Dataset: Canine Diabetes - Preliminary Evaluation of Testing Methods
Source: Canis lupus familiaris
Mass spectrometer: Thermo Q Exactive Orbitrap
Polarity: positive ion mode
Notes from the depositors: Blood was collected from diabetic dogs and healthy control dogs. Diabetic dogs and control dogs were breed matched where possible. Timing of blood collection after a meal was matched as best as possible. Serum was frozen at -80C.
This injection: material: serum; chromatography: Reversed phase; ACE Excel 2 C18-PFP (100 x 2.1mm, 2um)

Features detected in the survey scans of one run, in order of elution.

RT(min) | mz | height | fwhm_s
8.06 | 79.0178 | 3.9e5 | 2
8.06 | 232.0962 | 2.0e5 | 2
8.06 | 83.5169 | 2.1e5 | 2
8.07 | 70.0125 | 1.1e6 | 9
8.07 | 82.0221 | 5.7e5 | 4
8.08 | 245.1853 | 3.7e5 | 2
8.08 | 275.1381 | 3.5e5 | 2
8.08 | 102.0631 | 1.9e5 | 1
8.08 | 269.1354 | 1.8e5 | 3
8.09 | 192.1047 | 2.2e5 | 2
8.09 | 140.5517 | 2.2e5 | 2
8.09 | 160.0965 | 4.5e5 | 2
8.09 | 114.0913 | 2.2e5 | 3
8.10 | 520.3321 | 4.4e5 | 2
8.10 | 146.0929 | 3.7e5 | 2
8.10 | 169.0518 | 3.1e5 | 2
8.10 | 79.0178 | 4.5e5 | 5
8.10 | 173.1070 | 4.0e5 | 2
8.10 | 84.0637 | 4.0e5 | 3
8.10 | 74.0235 | 2.7e5 | 1
8.10 | 316.2110 | 2.1e5 | 1
8.11 | 171.0914 | 6.8e5 | 2
8.11 | 169.0757 | 4.6e5 | 2
8.11 | 249.2426 | 2.5e5 | 22
8.11 | 77.9985 | 1.7e5 | 1
8.11 | 329.1561 | 2.8e5 | 2
8.11 | 268.1514 | 1.9e5 | 2
8.12 | 89.5067 | 1.3e6 | 11
8.12 | 373.1736 | 2.0e5 | 2
8.13 | 442.2651 | 2.7e5 | 2
8.14 | 90.5066 | 1.7e5 | 1
8.15 | 166.0860 | 2.0e5 | 3
8.15 | 82.5371 | 4.7e5 | 20
8.15 | 102.0062 | 2.7e5 | 9
8.17 | 82.0221 | 6.2e5 | 7
8.17 | 163.5456 | 4.0e5 | 2
8.17 | 83.5169 | 2.2e5 | 2
8.17 | 143.0324 | 9.2e5 | 3
8.17 | 79.0178 | 3.7e5 | 2
8.18 | 747.8568 | 3.1e5 | 2
8.18 | 192.0651 | 1.8e5 | 2
8.19 | 310.1639 | 3.1e5 | 2
8.19 | 267.1196 | 3.0e5 | 2
8.19 | 248.2214 | 2.3e5 | 2
8.19 | 169.0856 | 2.1e5 | 5
8.20 | 564.3582 | 2.4e5 | 2
8.20 | 79.0178 | 3.6e5 | 1
8.21 | 295.1502 | 1.7e5 | 2
8.21 | 79.0178 | 3.8e5 | 2
8.22 | 83.5169 | 2.0e5 | 1
8.22 | 269.1354 | 2.1e5 | 2
8.23 | 258.1693 | 1.1e6 | 2
8.23 | 148.0614 | 5.8e5 | 2
8.23 | 196.0940 | 4.5e5 | 2
8.23 | 170.1172 | 4.2e5 | 2
8.23 | 253.0852 | 4.2e5 | 2
8.23 | 188.1277 | 4.1e5 | 2
8.23 | 213.5987 | 3.1e5 | 1
8.23 | 155.5457 | 2.3e5 | 2
8.23 | 210.1096 | 2.3e5 | 2
8.23 | 139.5709 | 2.2e5 | 2
8.23 | 127.0463 | 2.0e5 | 2
8.23 | 86.0963 | 9.9e5 | 2
8.23 | 156.5649 | 8.1e5 | 2
8.23 | 136.0517 | 2.1e5 | 2
8.23 | 234.1310 | 1.4e6 | 2
8.24 | 120.0555 | 2.9e5 | 2
8.24 | 263.1383 | 3.9e5 | 2
8.25 | 79.0178 | 3.9e5 | 1
8.25 | 88.0756 | 2.1e5 | 55
8.26 | 102.0065 | 2.5e5 | 9
8.26 | 83.5168 | 1.9e5 | 3
8.26 | 137.0308 | 7.2e5 | 2
8.26 | 178.0571 | 2.2e5 | 2
8.27 | 146.0359 | 4.0e5 | 2
8.27 | 76.0393 | 1.9e5 | 2
8.27 | 91.0536 | 1.8e5 | 2
8.28 | 79.0178 | 3.6e5 | 3
8.29 | 252.0859 | 2.2e5 | 2
8.29 | 317.1484 | 1.8e5 | 2
8.29 | 89.5067 | 1.3e6 | 8
8.30 | 82.0220 | 5.5e5 | 2
8.31 | 334.1388 | 2.0e5 | 2
8.31 | 83.5169 | 2.2e5 | 4
8.32 | 192.1014 | 1.8e5 | 2
8.33 | 290.1127 | 3.4e5 | 2
8.33 | 271.1145 | 4.2e5 | 2
8.33 | 102.0066 | 2.7e5 | 10
8.33 | 137.1322 | 2.0e5 | 4
8.34 | 82.0221 | 5.6e5 | 3
8.34 | 79.0178 | 3.6e5 | 2
8.34 | 440.2222 | 1.8e5 | 2
8.35 | 70.0125 | 1.1e6 | 106
8.35 | 91.0242 | 2.8e5 | 49
8.36 | 234.1310 | 3.2e5 | 2
8.36 | 227.1272 | 4.8e5 | 2
8.37 | 194.1148 | 7.5e5 | 8
8.37 | 209.1145 | 3.2e5 | 4
8.37 | 79.0178 | 3.7e5 | 2
8.37 | 180.0804 | 3.2e5 | 3
8.37 | 83.5168 | 2.2e5 | 1
8.37 | 150.1275 | 2.4e5 | 3
8.38 | 89.5067 | 1.3e6 | 3
8.39 | 168.1091 | 2.0e5 | 2
8.39 | 248.0733 | 9.0e5 | 2
8.39 | 82.0221 | 5.6e5 | 4
8.39 | 99.0138 | 3.1e5 | 13
8.40 | 295.1145 | 3.7e5 | 3
8.40 | 102.0080 | 2.2e5 | 2
8.40 | 90.5068 | 1.8e5 | 17
8.40 | 95.0438 | 2.1e5 | 27
8.41 | 205.0967 | 1.2e6 | 3
8.41 | 83.5169 | 2.3e5 | 3
8.41 | 273.1665 | 3.4e5 | 4
8.41 | 251.1847 | 2.8e5 | 4
8.41 | 178.0859 | 2.3e5 | 3
8.42 | 79.0178 | 3.6e5 | 3
8.42 | 169.0756 | 3.2e5 | 2
8.42 | 204.1226 | 2.1e5 | 2
8.42 | 271.1144 | 4.2e5 | 2
8.43 | 459.2551 | 2.3e5 | 1
8.43 | 209.0916 | 1.8e5 | 2
8.43 | 102.0626 | 1.7e5 | 1
8.43 | 304.1282 | 5.1e5 | 2
8.44 | 172.1328 | 6.8e5 | 9
8.44 | 184.5606 | 1.9e5 | 3
8.44 | 192.0650 | 8.0e5 | 2
8.44 | 165.5420 | 3.8e5 | 2
8.44 | 143.5342 | 2.0e5 | 3
8.44 | 156.5364 | 1.9e5 | 2
8.44 | 449.1077 | 5.6e5 | 2
8.44 | 301.0297 | 4.5e5 | 2
8.44 | 305.0007 | 1.9e5 | 2
8.44 | 153.0354 | 1.7e5 | 2
8.45 | 151.0185 | 8.2e5 | 2
8.45 | 164.5430 | 7.0e5 | 2
8.45 | 285.0573 | 6.9e5 | 3
8.45 | 228.0660 | 6.1e5 | 2
8.45 | 172.5508 | 6.1e5 | 2
8.45 | 155.5569 | 4.8e5 | 2
8.45 | 226.0550 | 4.3e5 | 2
8.45 | 250.0479 | 3.9e5 | 2
8.45 | 88.0392 | 3.5e5 | 2
8.45 | 161.0430 | 3.3e5 | 2
8.45 | 243.0101 | 2.1e5 | 2
8.45 | 455.1247 | 2.1e5 | 1
8.45 | 105.0003 | 1.9e5 | 2
8.45 | 144.0488 | 1.9e5 | 2
8.45 | 171.5318 | 5.7e5 | 2
8.45 | 326.0836 | 3.4e5 | 3
8.46 | 79.0178 | 3.9e5 | 2
8.46 | 89.5066 | 1.0e6 | 1
8.46 | 169.0857 | 1.8e5 | 8
8.48 | 89.5066 | 1.2e6 | 4
8.48 | 82.0221 | 5.3e5 | 3
8.48 | 83.5168 | 2.0e5 | 3
8.48 | 207.1587 | 2.0e5 | 8
8.48 | 345.1688 | 2.0e5 | 2
8.48 | 327.1583 | 1.9e5 | 2
8.49 | 149.0594 | 1.9e5 | 2
8.49 | 90.5066 | 1.7e5 | 3
8.49 | 270.0787 | 1.1e6 | 3
8.49 | 317.1486 | 2.7e5 | 2
8.49 | 83.5168 | 1.9e5 | 1
8.49 | 229.1406 | 1.9e5 | 7
8.49 | 189.1144 | 1.8e5 | 3
8.49 | 174.0910 | 2.8e5 | 3
8.49 | 459.2555 | 2.7e5 | 3
8.50 | 332.2058 | 2.7e5 | 2
8.51 | 138.0127 | 1.2e6 | 2
8.51 | 129.0075 | 7.2e5 | 2
8.51 | 116.0341 | 6.7e5 | 2
8.51 | 132.0290 | 6.4e5 | 2
8.51 | 150.0225 | 5.6e5 | 2
8.51 | 127.5258 | 5.0e5 | 2
8.51 | 197.0076 | 3.5e5 | 2
8.51 | 170.0338 | 3.0e5 | 2
8.51 | 213.0177 | 2.8e5 | 2
8.51 | 313.0697 | 2.6e5 | 2
8.51 | 256.0784 | 2.3e5 | 2
8.51 | 88.0393 | 4.8e5 | 2
8.51 | 160.0237 | 4.6e5 | 2
8.52 | 283.1144 | 3.4e5 | 3
8.52 | 184.1441 | 2.4e5 | 2
8.53 | 90.5067 | 1.9e5 | 5
8.53 | 302.1127 | 3.0e5 | 2
8.54 | 89.5066 | 1.2e6 | 1
8.54 | 83.5168 | 2.1e5 | 2
8.54 | 208.0504 | 3.6e5 | 2
8.54 | 254.0432 | 2.2e5 | 2
8.55 | 79.0178 | 3.4e5 | 1
8.55 | 148.0516 | 1.1e6 | 3
8.55 | 157.0856 | 4.6e5 | 2
8.55 | 175.0960 | 2.4e5 | 2
8.55 | 168.5648 | 2.0e5 | 2
8.56 | 83.5168 | 2.1e5 | 2
8.57 | 79.0178 | 3.3e5 | 2
8.59 | 79.0178 | 3.4e5 | 1
8.59 | 89.5067 | 1.3e6 | 5
8.59 | 102.0064 | 2.7e5 | 7
8.60 | 313.1614 | 1.7e5 | 3
8.60 | 83.5168 | 2.1e5 | 2
8.61 | 79.0178 | 3.0e5 | 1
8.61 | 82.0221 | 6.1e5 | 7
8.62 | 138.0547 | 9.2e5 | 3
8.62 | 120.0443 | 7.0e5 | 2
8.62 | 279.1697 | 2.5e5 | 2
8.62 | 90.5066 | 1.9e5 | 3
8.63 | 82.0221 | 6.2e5 | 1
8.63 | 83.5169 | 2.3e5 | 2
8.63 | 363.2368 | 2.4e5 | 2
8.65 | 271.1145 | 4.8e5 | 2
8.66 | 157.5440 | 1.7e5 | 2
8.66 | 194.0807 | 3.1e5 | 2
8.67 | 90.5067 | 2.1e5 | 3
8.67 | 182.1284 | 6.0e5 | 2
8.67 | 329.1561 | 2.7e5 | 2
8.67 | 344.2058 | 2.1e5 | 2
8.68 | 82.5371 | 4.6e5 | 20
8.68 | 83.5169 | 2.2e5 | 2
8.68 | 89.5067 | 1.2e6 | 2
8.68 | 189.0646 | 1.2e6 | 2
8.68 | 139.0516 | 7.7e5 | 2
8.68 | 212.1399 | 3.3e5 | 2
8.68 | 164.5583 | 2.6e5 | 2
8.68 | 95.0438 | 2.4e5 | 17
8.69 | 154.9899 | 4.8e5 | 225
8.69 | 283.1145 | 2.1e5 | 2
8.69 | 79.0178 | 3.2e5 | 2
8.70 | 363.2367 | 6.4e5 | 3
8.70 | 221.6086 | 2.6e5 | 3
8.71 | 79.0178 | 3.7e5 | 2
8.71 | 99.0138 | 2.6e5 | 9
8.71 | 83.5169 | 2.1e5 | 3
8.72 | 241.1041 | 2.9e5 | 2
8.72 | 102.0074 | 2.6e5 | 2
8.73 | 169.0856 | 2.3e5 | 3
8.74 | 79.0178 | 3.1e5 | 1
8.75 | 89.5066 | 1.3e6 | 2
8.76 | 194.1747 | 2.2e5 | 3
8.76 | 142.0699 | 1.3e6 | 3
8.76 | 89.0597 | 6.4e5 | 3
8.76 | 208.1902 | 4.4e5 | 3
8.76 | 144.0385 | 4.4e5 | 4
8.76 | 130.5619 | 3.8e5 | 2
8.76 | 142.1224 | 2.9e5 | 3
8.76 | 171.1011 | 2.3e5 | 4
8.76 | 90.5067 | 2.1e5 | 2
8.76 | 111.0802 | 1.9e5 | 3
8.77 | 82.0221 | 5.8e5 | 4
8.77 | 121.5567 | 2.8e5 | 3
8.77 | 130.0860 | 2.1e5 | 3
8.77 | 164.5518 | 4.6e5 | 2
8.77 | 166.0860 | 3.8e5 | 2
8.77 | 120.0806 | 2.6e5 | 2
8.77 | 162.0911 | 2.1e5 | 2
8.77 | 142.5717 | 1.7e5 | 3
8.77 | 82.5371 | 4.4e5 | 14
8.77 | 316.2110 | 3.3e5 | 2
8.77 | 79.0178 | 3.2e5 | 4
8.78 | 282.0100 | 8.4e5 | 3
8.78 | 89.5066 | 1.2e6 | 1
8.78 | 323.0363 | 4.3e5 | 4
8.79 | 281.0583 | 6.2e5 | 3
8.79 | 217.1216 | 2.5e5 | 2
8.80 | 102.0081 | 2.1e5 | 2
8.80 | 89.5066 | 1.2e6 | 1
8.80 | 83.5168 | 2.0e5 | 2
8.82 | 329.1561 | 3.9e5 | 3
8.83 | 82.0221 | 5.8e5 | 5
8.83 | 89.5066 | 1.4e6 | 5
8.83 | 228.1124 | 1.8e5 | 2
8.84 | 99.0138 | 2.6e5 | 27
8.84 | 95.0438 | 2.5e5 | 4
8.85 | 83.5168 | 2.2e5 | 5
8.85 | 251.1247 | 1.8e5 | 4
8.86 | 179.0633 | 2.4e5 | 3
8.87 | 177.0493 | 1.4e6 | 2
8.87 | 156.5362 | 9.4e5 | 2
8.87 | 130.0648 | 7.5e5 | 2
8.87 | 255.0733 | 3.0e5 | 2
8.87 | 165.5414 | 2.4e5 | 2
8.88 | 283.0069 | 3.7e5 | 2
8.88 | 245.1377 | 2.7e5 | 2
8.89 | 82.0221 | 5.8e5 | 4
8.89 | 238.1066 | 3.2e5 | 2
8.89 | 218.1203 | 5.6e5 | 2
8.91 | 216.5753 | 3.3e5 | 2
8.91 | 353.1698 | 8.2e5 | 2
8.91 | 293.1371 | 4.6e5 | 2
8.91 | 319.1103 | 2.0e5 | 2
8.91 | 217.1065 | 5.7e5 | 3
8.91 | 234.1330 | 1.7e5 | 3
8.92 | 89.5067 | 1.3e6 | 2
8.92 | 139.0176 | 7.9e5 | 141
8.92 | 82.0220 | 6.5e5 | 1
8.92 | 271.1145 | 5.1e5 | 2
8.92 | 363.2367 | 1.7e5 | 3
8.93 | 83.5169 | 2.2e5 | 1
8.93 | 79.0178 | 3.5e5 | 1
8.93 | 253.1767 | 2.1e5 | 2
8.94 | 89.5067 | 1.2e6 | 2
8.94 | 82.0221 | 5.6e5 | 2
8.94 | 309.2263 | 2.8e5 | 4
8.94 | 331.2081 | 2.3e5 | 5
8.94 | 365.1197 | 1.8e5 | 2
8.96 | 89.5066 | 1.3e6 | 2
8.96 | 129.1272 | 2.4e5 | 3
8.96 | 153.0543 | 3.5e5 | 7
8.97 | 260.1849 | 5.5e5 | 2
8.97 | 155.1063 | 2.3e5 | 2
8.98 | 82.0221 | 6.0e5 | 2
8.98 | 90.5068 | 2.1e5 | 13
8.99 | 111.5367 | 5.5e5 | 141
8.99 | 83.5168 | 2.2e5 | 4
9.00 | 363.2366 | 2.3e5 | 4
9.00 | 82.5371 | 4.0e5 | 2
9.00 | 102.0075 | 2.9e5 | 4
9.00 | 79.0178 | 2.6e5 | 1
9.01 | 221.6086 | 3.7e5 | 3
9.02 | 207.1586 | 4.9e5 | 2
9.02 | 229.1406 | 2.9e5 | 2
9.02 | 224.1850 | 2.8e5 | 2
9.02 | 83.5168 | 2.4e5 | 1
9.02 | 200.0701 | 7.0e5 | 2
9.02 | 82.0221 | 6.3e5 | 6
9.03 | 207.1011 | 5.4e5 | 2
9.03 | 83.5168 | 2.1e5 | 1
9.04 | 329.1561 | 3.6e5 | 2
9.04 | 82.5371 | 4.2e5 | 2
9.05 | 345.2263 | 3.2e5 | 2
9.05 | 83.5168 | 2.3e5 | 1
9.05 | 380.2633 | 1.9e5 | 2
9.05 | 133.0883 | 1.2e6 | 3
9.05 | 95.0438 | 2.9e5 | 10
9.05 | 106.0644 | 2.2e5 | 2
9.06 | 130.0650 | 9.8e5 | 2
9.06 | 102.0062 | 3.0e5 | 31
9.06 | 90.5067 | 2.2e5 | 4
9.06 | 113.0354 | 2.1e5 | 5
9.06 | 79.0178 | 3.5e5 | 4
9.06 | 102.5322 | 6.8e5 | 283
9.06 | 185.0229 | 3.9e5 | 141
9.07 | 202.1222 | 8.0e5 | 3
9.07 | 83.5168 | 2.3e5 | 1
9.08 | 82.5371 | 3.8e5 | 2
9.08 | 279.1583 | 2.2e5 | 3
9.08 | 83.5168 | 2.4e5 | 1
9.09 | 82.0221 | 5.8e5 | 2
9.09 | 95.0438 | 2.6e5 | 3
9.09 | 363.2364 | 1.8e5 | 2
9.10 | 109.0416 | 2.4e5 | 52
9.11 | 90.5068 | 2.2e5 | 3
9.12 | 82.0221 | 6.1e5 | 3
9.12 | 79.0178 | 2.7e5 | 3
9.13 | 83.5169 | 2.4e5 | 3
9.13 | 82.5371 | 4.0e5 | 5
9.14 | 329.1562 | 2.2e5 | 3
9.15 | 233.0915 | 4.3e5 | 2
9.15 | 90.5067 | 2.2e5 | 2
9.15 | 182.0808 | 3.2e5 | 2
9.15 | 79.0178 | 2.8e5 | 4
9.17 | 89.5067 | 1.3e6 | 2
9.17 | 83.5169 | 2.1e5 | 2
9.17 | 82.0221 | 5.9e5 | 2
9.17 | 95.0438 | 2.4e5 | 3
9.17 | 90.5067 | 2.2e5 | 1
9.18 | 188.0703 | 2.6e5 | 2
9.18 | 177.1271 | 2.2e5 | 3
9.19 | 184.0572 | 4.1e5 | 2
9.19 | 90.5067 | 2.3e5 | 2
9.19 | 195.1376 | 2.2e5 | 2
9.19 | 269.0890 | 2.0e5 | 2
9.19 | 83.5169 | 2.1e5 | 2
9.20 | 82.5371 | 3.8e5 | 1
9.21 | 79.0178 | 2.6e5 | 1
9.22 | 171.1012 | 7.4e5 | 2
9.22 | 189.1118 | 4.7e5 | 2
9.22 | 175.5727 | 3.3e5 | 2
9.23 | 82.5371 | 3.7e5 | 3
9.23 | 83.5169 | 2.1e5 | 2
9.23 | 375.1151 | 2.8e5 | 1
9.23 | 188.0614 | 7.7e5 | 2
9.23 | 152.0360 | 5.2e5 | 2
9.23 | 143.0307 | 4.1e5 | 2
9.23 | 285.0539 | 2.1e5 | 2
9.23 | 171.5301 | 1.8e5 | 2
9.23 | 160.0754 | 1.8e5 | 2
9.24 | 242.0475 | 1.2e6 | 4
9.24 | 130.0649 | 4.1e5 | 4
9.24 | 144.0805 | 4.0e5 | 4
9.24 | 321.0208 | 3.7e5 | 4
9.24 | 88.0757 | 2.3e5 | 72
9.24 | 146.0598 | 2.1e5 | 2
9.24 | 79.0178 | 2.7e5 | 1
9.25 | 89.5066 | 1.2e6 | 1
9.25 | 83.5168 | 2.1e5 | 2
9.26 | 89.5066 | 1.3e6 | 3
9.26 | 82.5371 | 3.8e5 | 3
9.27 | 82.0221 | 5.8e5 | 7
